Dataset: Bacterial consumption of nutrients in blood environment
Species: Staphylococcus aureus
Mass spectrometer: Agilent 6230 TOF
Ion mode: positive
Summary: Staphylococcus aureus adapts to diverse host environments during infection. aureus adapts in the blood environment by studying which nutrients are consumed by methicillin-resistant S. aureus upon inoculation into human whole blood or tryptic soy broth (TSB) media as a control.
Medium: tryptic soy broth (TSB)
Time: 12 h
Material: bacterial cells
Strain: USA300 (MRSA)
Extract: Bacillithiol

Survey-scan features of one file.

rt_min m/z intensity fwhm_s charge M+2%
1.21 406.332 1.9e4 11 - -
1.21 98.984 1.8e4 10 - -
1.21 74.061 1.8e4 17 - -
1.21 85.083 1.8e4 11 - -
1.21 55.029 1.7e4 19 - -
1.21 202.219 1.7e4 13 - -
1.21 266.163 1.6e4 7 - -
1.21 71.050 1.6e4 17 - -
1.21 110.061 1.5e4 6 - -
1.21 312.119 1.5e4 12 - -
1.21 551.357 1.4e4 11 - -
1.21 519.332 1.3e4 10 - -
1.21 393.221 1.3e4 8 - -
1.22 128.112 3.8e4 6 - -
1.22 512.421 3.5e4 5 - -
1.22 132.104 3.0e4 9 - -
1.22 116.069 2.4e4 19 - -
1.22 526.435 2.0e4 7 - -
1.22 435.211 1.8e4 14 - -
1.22 203.166 1.7e4 9 - -
1.22 188.202 1.6e4 6 - -
1.22 532.394 1.6e4 4 - -
1.22 256.178 1.5e4 9 - -
1.22 411.195 1.1e4 7 - -
1.22 394.244 9.4e3 8 - -
1.24 246.098 3.0e4 10 - -
1.24 263.112 2.0e4 10 - -
1.24 575.415 1.7e4 5 - -
1.24 485.268 1.7e4 17 - -
1.24 410.200 1.3e4 8 - -
1.24 296.146 1.2e4 7 - -
1.24 264.196 1.1e4 9 - -
1.24 964.470 1.0e4 23 - -
1.24 565.369 1.0e4 5 - -
1.24 587.279 9.4e3 57 - -
1.26 556.446 4.9e4 4 - -
1.26 471.279 4.5e4 4 - -
1.26 299.265 4.1e4 4 - -
1.26 561.403 3.6e4 4 - -
1.26 197.119 3.2e4 8 - -
